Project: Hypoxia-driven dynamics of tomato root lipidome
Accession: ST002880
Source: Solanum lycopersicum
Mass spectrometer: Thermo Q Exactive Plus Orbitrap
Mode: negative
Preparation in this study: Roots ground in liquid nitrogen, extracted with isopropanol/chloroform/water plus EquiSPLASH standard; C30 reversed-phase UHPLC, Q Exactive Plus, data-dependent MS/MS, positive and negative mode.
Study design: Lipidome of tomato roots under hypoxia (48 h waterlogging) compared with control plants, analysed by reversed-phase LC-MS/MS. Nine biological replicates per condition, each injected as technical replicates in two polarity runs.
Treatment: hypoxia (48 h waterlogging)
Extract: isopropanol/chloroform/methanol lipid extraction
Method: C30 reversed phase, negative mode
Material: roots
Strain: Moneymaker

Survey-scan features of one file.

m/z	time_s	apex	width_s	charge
212.910	644	3.7e5	19	-
142.928	644	2.2e5	11	-
112.987	644	1.3e5	10	-
112.946	644	1.1e5	5	-
739.456	644	8.4e4	10	1
117.918	645	1.5e5	23	-
112.980	645	1.3e5	11	-
113.023	646	1.3e5	8	-
112.945	646	1.1e5	4	-
782.498	646	7.8e4	10	1
756.482	646	1.9e5	10	1
194.081	646	6.7e4	34	-
136.890	647	6.8e4	23	-
765.516	649	6.7e4	10	1
112.946	650	8.5e4	3	-
600.467	651	1.8e5	5	1
112.981	651	9.5e4	16	-
113.023	651	8.9e4	3	-
740.526	652	1.5e5	6	1
819.502	652	1.7e5	8	1
112.981	653	8.8e4	3	-
112.945	653	8.4e4	5	-
813.548	653	7.4e4	17	-
158.990	654	6.7e4	7	-
812.545	655	1.5e5	19	-
369.337	655	4.3e5	9	1
134.893	655	2.3e5	19	-
791.532	655	1.6e5	5	1
113.925	657	2.0e5	3	-
698.477	658	3.5e5	16	1
134.894	658	1.7e5	4	-
113.023	658	9.1e4	3	-
739.502	658	2.4e5	14	-
112.946	660	7.5e4	7	-
113.925	661	2.2e5	4	-
117.935	663	4.0e5	9	-
149.936	663	3.6e5	141	-
774.529	663	2.7e5	15	-
142.928	663	1.8e5	14	-
113.023	664	9.3e4	4	-
769.503	665	2.4e5	7	1
829.511	666	6.3e4	6	1
766.503	667	4.2e5	7	1
112.980	667	8.6e4	13	-
158.967	667	7.1e4	9	-
740.487	668	1.3e5	7	1
112.945	668	7.5e4	5	-
113.925	669	3.0e5	8	-
142.928	669	2.3e5	11	-
160.978	670	1.3e5	28	-
487.379	670	8.7e4	7	1
102.930	670	5.9e4	23	-
838.561	670	2.7e5	7	1
100.924	670	1.5e5	20	-
118.935	670	6.2e4	29	-
117.918	671	2.1e5	21	-
117.924	671	6.9e4	31	-
160.973	671	3.4e5	29	1
113.925	671	3.2e5	6	-
130.928	671	1.2e5	17	-
780.518	672	1.6e5	8	1
791.533	672	7.4e4	6	-
129.054	674	8.7e4	43	-
748.514	674	2.6e5	11	1
870.526	674	1.6e5	16	1
858.468	674	1.2e5	17	1
815.460	674	6.7e4	6	1
159.039	675	6.4e4	20	-
731.487	677	1.5e5	10	-
112.980	677	1.1e5	13	-
130.928	678	1.3e5	13	-
113.925	679	3.5e5	6	-
101.932	679	2.3e5	28	1
114.933	679	1.9e5	32	-
146.926	679	8.0e4	15	-
732.490	679	7.0e4	10	1
136.890	679	6.6e4	13	-
133.922	679	3.0e5	35	-
112.980	679	1.2e5	5	-
113.023	680	1.6e5	7	-
134.921	680	7.3e4	24	-
687.480	681	2.1e5	14	1
117.927	682	4.2e5	32	-
724.493	682	2.2e5	8	1
127.039	682	5.9e4	10	-
145.930	682	2.0e5	14	-
112.980	682	1.7e5	4	-
131.914	682	1.4e5	32	-
795.527	683	6.1e4	7	-
112.946	684	1.4e5	8	-
160.917	684	1.4e5	13	-
134.921	684	6.6e4	5	-
336.856	684	6.0e4	9	-
258.901	685	4.5e5	9	-
142.928	685	3.0e5	14	-
817.514	685	2.9e5	10	1
118.923	685	2.2e5	9	-
200.858	685	1.6e5	9	-
259.901	685	1.1e5	9	-
213.910	685	1.0e5	10	-
131.034	685	1.0e5	59	-
728.479	685	8.0e4	9	1
189.920	685	4.7e5	14	-
134.893	685	2.4e5	8	-
100.924	685	1.7e5	16	-
112.980	685	1.6e5	7	-
112.987	685	1.3e5	13	-
303.898	685	8.8e4	9	-
173.925	685	8.8e4	15	-
199.850	685	7.0e4	9	-
162.892	685	6.8e4	11	-
101.923	685	6.1e4	14	-
113.925	686	3.4e5	4	-
158.990	686	1.0e5	13	-
117.918	687	2.0e5	3	-
113.024	687	1.8e5	8	-
112.988	687	1.5e5	14	-
750.507	687	1.2e5	6	1
101.940	687	6.2e4	12	-
210.916	687	5.9e4	10	-
796.513	687	2.4e5	6	1
138.018	687	1.1e5	15	-
114.988	687	1.0e5	15	-
118.926	687	9.2e4	3	-
112.980	688	1.4e5	7	-
770.498	688	1.1e5	12	-
159.065	688	7.7e4	483	-
112.981	689	1.4e5	3	-
682.488	689	7.3e4	11	-
248.960	690	1.1e5	3	-
146.922	690	1.1e5	68	-
113.023	691	1.0e5	6	-
693.474	693	9.2e4	6	1
602.482	695	1.7e5	6	1
705.472	695	1.2e5	6	1
100.932	696	3.7e5	4	-
116.919	696	2.0e5	5	-
889.530	704	7.6e4	7	1
935.520	707	8.8e4	6	1
856.525	708	8.4e4	7	-
112.980	709	6.0e4	11	-
113.023	710	7.7e4	12	-
112.980	710	6.6e4	10	-
719.487	711	2.2e5	17	1
578.419	711	8.9e4	7	-
129.054	711	7.4e4	3	-
696.469	711	4.6e5	18	-
145.049	711	1.8e5	30	-
113.023	711	1.1e5	5	-
129.054	712	8.9e4	50	-
112.980	712	8.6e4	4	-
697.472	714	1.2e5	17	1
112.987	714	6.9e4	14	-
784.514	715	2.7e5	7	1
741.472	715	1.3e5	17	1
715.456	715	6.4e4	15	-
670.454	715	1.9e5	15	-
146.922	715	1.1e5	14	-
814.561	715	7.1e4	8	1
840.545	716	2.4e5	7	1
726.550	716	1.3e5	7	1
112.944	716	6.3e4	3	-
886.535	717	4.1e5	6	1
669.450	717	4.7e5	15	-
758.498	717	4.6e5	8	1
116.919	717	3.8e5	30	-
859.534	717	3.0e5	8	1
117.935	717	2.3e5	22	-
767.532	717	2.3e5	6	1
113.925	717	1.5e5	28	-
146.922	717	1.2e5	7	-
112.980	717	9.8e4	11	-
112.946	717	8.3e4	3	-
775.567	717	7.1e4	8	1
118.923	717	6.3e4	20	-
112.981	718	1.0e5	7	-
113.023	719	9.6e4	10	-
429.358	721	7.5e4	12	1
951.235	724	1.3e5	7	1
134.893	727	2.5e5	6	-
134.893	728	2.7e5	6	-
113.023	728	7.1e4	3	-
772.514	729	7.4e4	7	-
136.890	730	9.2e4	11	-
838.434	730	6.7e4	12	1
561.523	730	7.1e4	7	1
830.570	732	6.0e4	6	-
760.557	734	9.2e4	8	1
831.530	735	1.0e5	7	1
845.428	735	1.5e5	16	1
146.922	736	9.1e4	15	-
116.920	736	2.9e5	6	-
767.531	736	8.3e4	6	1
112.980	736	6.9e4	8	-
598.505	737	2.5e5	8	1
748.511	737	9.5e4	8	-
742.503	738	4.5e5	9	1
145.049	738	2.1e5	26	-
113.023	738	1.1e5	10	-
666.493	738	8.5e4	5	-
